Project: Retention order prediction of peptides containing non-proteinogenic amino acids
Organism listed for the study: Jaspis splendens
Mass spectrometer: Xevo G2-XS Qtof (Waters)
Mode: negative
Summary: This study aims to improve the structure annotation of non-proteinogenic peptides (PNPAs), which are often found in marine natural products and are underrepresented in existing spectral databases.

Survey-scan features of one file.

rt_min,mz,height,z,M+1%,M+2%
13.72,235.925,3.6e2,-,-,-
13.72,145.932,5.0e2,-,-,-
13.73,145.937,2.8e2,-,-,-
13.73,235.934,2.7e2,-,-,-
13.74,235.926,5.5e2,-,-,-
13.74,116.932,2.8e2,-,-,-
13.74,125.871,3.0e2,-,-,-
13.74,217.858,3.5e2,-,-,-
13.75,352.852,3.4e2,-,-,-
13.75,263.865,2.9e2,-,-,-
13.76,190.928,5.4e2,-,-,-
13.76,307.859,3.9e2,-,-,-
13.76,307.850,3.0e2,-,-,-
13.77,307.855,6.5e2,-,-,-
13.77,187.942,2.9e2,-,-,-
13.77,217.860,2.7e2,-,-,-
13.78,235.927,4.6e2,-,-,-
13.78,307.856,5.9e2,1,16,-
13.78,146.950,3.3e2,-,-,-
13.78,145.934,5.1e2,-,-,-
13.79,116.931,3.7e2,-,-,-
13.79,125.872,3.0e2,-,-,-
13.80,116.930,3.0e2,-,-,-
13.81,307.852,3.5e2,-,-,-
13.82,307.857,3.9e2,-,-,-
13.82,336.857,2.8e2,-,-,-
13.82,190.929,5.0e2,-,-,-
13.82,136.909,2.8e2,-,-,-
13.82,235.928,4.7e2,-,-,-
13.82,145.929,5.5e2,-,-,-
13.83,125.873,2.8e2,-,-,-
13.84,190.927,4.0e2,-,-,-
13.84,125.877,2.9e2,-,-,-
13.84,197.807,2.9e2,-,-,-
13.84,307.856,5.5e2,-,-,-
13.84,217.861,2.8e2,-,-,-
13.85,235.926,4.0e2,-,-,-
13.86,197.808,4.4e2,-,-,-
13.86,297.832,4.1e2,-,-,-
13.87,262.864,2.8e2,-,-,-
